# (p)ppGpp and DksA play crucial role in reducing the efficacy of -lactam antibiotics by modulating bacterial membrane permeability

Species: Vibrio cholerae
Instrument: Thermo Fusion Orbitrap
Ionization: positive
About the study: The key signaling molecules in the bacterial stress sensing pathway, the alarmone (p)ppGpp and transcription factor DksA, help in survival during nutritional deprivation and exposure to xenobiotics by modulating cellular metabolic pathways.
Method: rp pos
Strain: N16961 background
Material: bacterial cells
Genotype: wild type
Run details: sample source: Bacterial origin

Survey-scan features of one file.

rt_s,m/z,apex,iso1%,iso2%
499,177.007,1.1e4,-,-
499,201.112,9.1e3,-,-
499,215.066,7.3e3,-,-
499,226.159,6.9e3,-,-
501,290.269,4.6e4,-,-
501,189.112,3.5e4,-,-
501,630.861,3.3e4,47,-
501,203.128,3.0e4,-,-
501,633.338,2.8e4,-,-
501,171.102,2.4e4,-,-
501,107.086,2.2e4,-,-
501,611.356,1.9e4,-,-
501,628.383,1.6e4,-,-
501,163.988,7.6e3,-,-
501,167.070,7.2e3,-,-
501,159.102,6.9e3,-,-
501,167.023,6.7e3,-,-
502,652.874,2.7e4,70,-
502,655.351,2.0e4,80,-
502,633.369,1.9e4,-,-
502,221.078,1.5e4,-,-
502,163.061,1.5e4,-,-
502,237.111,9.1e3,-,-
504,227.125,3.6e4,-,-
504,136.022,3.2e4,-,-
504,209.117,2.6e4,-,-
504,674.887,1.9e4,-,-
504,655.382,1.8e4,-,-
504,271.115,1.5e4,-,-
504,231.099,1.1e4,-,-
504,82.945,8.2e3,-,-
504,223.096,8.1e3,-,-
504,302.144,8.0e3,-,-
504,213.112,7.7e3,-,-
504,116.107,7.4e3,-,-
506,729.898,2.7e4,-,-
506,696.900,2.0e4,-,-
506,677.396,1.9e4,-,-
506,202.033,1.9e4,-,-
506,181.071,1.2e4,-,-
506,235.094,1.1e4,-,-
506,203.179,8.9e3,-,-
506,247.094,8.4e3,-,-
506,131.070,7.3e3,-,-
508,180.051,3.6e4,-,-
508,306.264,3.0e4,-,-
508,229.141,1.6e4,-,-
508,485.287,1.5e4,-,-
508,247.227,8.9e3,-,-
508,172.978,8.5e3,-,-
508,468.102,7.0e3,-,-
510,107.967,1.4e4,-,-
510,205.012,1.3e4,-,-
510,267.123,1.0e4,-,-
510,318.145,7.9e3,-,-
511,166.036,1.3e4,-,-
511,207.138,9.3e3,-,-
511,158.012,8.4e3,-,-
511,305.269,8.0e3,-,-
513,249.149,2.0e4,-,-
513,317.136,1.9e4,-,-
513,285.131,1.6e4,-,-
513,405.246,1.5e4,-,-
513,253.216,9.2e3,-,-
513,177.112,8.4e3,-,-
513,225.149,7.3e3,-,-
515,235.097,2.2e4,-,-
515,257.078,1.8e4,-,-
515,307.116,1.2e4,-,-
515,177.089,7.1e3,-,-
515,84.089,6.1e3,-,-
517,175.075,3.3e4,-,-
517,207.137,1.7e4,-,-
517,288.225,1.2e4,-,-
517,113.019,1.2e4,-,-
517,291.120,1.1e4,-,-
517,320.316,7.0e3,-,-
518,159.982,1.3e4,-,-
518,136.076,8.4e3,-,-
518,281.248,8.0e3,-,-
520,217.120,3.9e4,-,-
520,275.088,3.4e4,-,-
520,130.963,2.9e4,-,-
522,236.186,4.8e4,-,-
522,255.123,1.6e4,-,-
522,273.242,1.5e4,-,-
522,118.069,1.2e4,-,-
522,127.979,1.0e4,-,-
522,150.016,9.3e3,-,-
522,71.049,9.1e3,-,-
522,313.274,8.9e3,-,-
522,199.206,7.2e3,-,-
524,195.099,3.4e4,-,-
524,154.956,2.6e4,-,-
524,109.065,2.1e4,-,-
524,123.081,1.7e4,-,-
524,781.165,1.6e4,-,-
524,90.055,1.5e4,-,-
524,88.991,1.2e4,-,-
524,277.265,1.2e4,-,-
524,120.020,1.2e4,-,-
524,88.969,1.2e4,-,-
524,133.962,1.2e4,-,-
524,139.148,1.1e4,-,-
524,237.147,9.5e3,-,-
524,151.975,9.1e3,-,-
524,147.014,8.2e3,-,-
525,161.060,2.6e4,-,-
525,225.148,1.2e4,-,-
525,563.162,1.2e4,-,-
525,216.129,9.1e3,-,-
525,143.959,8.3e3,-,-
527,151.075,4.2e4,-,-
527,136.990,3.7e4,-,-
527,207.159,3.3e4,-,-
527,335.110,1.9e4,-,-
527,94.065,1.9e4,-,-
527,100.112,1.1e4,-,-
527,181.050,8.2e3,-,-
527,161.096,8.1e3,-,-
527,464.144,7.5e3,-,-
529,183.137,3.7e4,-,-
529,286.165,3.2e4,-,-
529,205.120,2.3e4,-,-
529,256.154,1.9e4,-,-
529,221.117,1.8e4,-,-
529,185.081,1.6e4,-,-
529,219.028,1.2e4,-,-
529,207.102,9.1e3,-,-
531,291.120,3.5e4,-,-
531,70.981,9.7e3,-,-
531,149.133,8.5e3,-,-
531,103.006,8.0e3,-,-
533,294.170,4.9e4,-,-
533,177.091,4.7e4,-,-
533,293.136,4.5e4,-,-
533,214.090,4.0e4,-,-
533,165.091,1.9e4,-,-
533,177.089,1.8e4,-,-
533,263.089,1.4e4,-,-
533,109.076,1.3e4,-,-
533,274.165,1.3e4,-,-
533,269.116,1.2e4,-,-
533,142.949,1.0e4,-,-
533,206.821,7.9e3,-,-
534,298.954,3.6e4,50,-
534,362.660,2.2e4,-,-
534,263.125,1.5e4,-,-
534,207.137,1.5e4,-,-
534,163.988,8.9e3,-,-
534,177.007,8.3e3,-,-
534,144.948,7.8e3,-,-
536,87.044,4.7e4,-,-
536,214.180,4.2e4,-,-
536,401.160,3.7e4,-,-
536,251.125,2.5e4,-,-
536,265.143,2.0e4,-,-
536,185.081,1.3e4,-,-
536,256.079,1.0e4,-,-
536,287.125,9.4e3,-,-
536,147.014,6.9e3,-,-
538,441.152,4.3e4,-,-
538,185.117,4.2e4,-,-
538,217.120,3.1e4,-,-
538,277.105,2.0e4,-,-
538,201.149,1.5e4,-,-
538,199.133,1.5e4,-,-
538,283.118,1.4e4,-,-
538,172.979,1.1e4,-,-
538,117.102,9.1e3,-,-
538,520.139,7.0e3,-,-
540,419.170,3.0e4,-,-
540,275.125,2.5e4,-,-
540,253.144,2.2e4,-,-
540,362.994,1.7e4,-,-
540,315.120,1.0e4,-,-
541,187.133,3.2e4,-,-
541,307.116,2.9e4,-,-
541,240.165,2.2e4,-,-
541,249.149,2.1e4,-,-
541,223.096,2.0e4,-,-
541,302.160,2.0e4,-,-
541,311.256,8.0e3,-,-
541,257.248,7.9e3,-,-
543,441.298,4.1e4,31,-
543,335.254,3.5e4,-,-
543,165.091,1.8e4,-,-
543,189.089,1.6e4,-,-
543,333.300,1.2e4,-,-
543,241.083,1.1e4,-,-
545,409.373,3.9e4,-,-
545,229.120,1.7e4,-,-
545,231.102,1.7e4,-,-
545,250.103,1.0e4,-,-
545,219.102,1.0e4,-,-
547,169.122,4.8e4,-,-
547,179.104,2.3e4,-,-
547,307.532,2.1e4,-,-
547,163.112,1.9e4,-,-
547,221.117,1.6e4,-,-
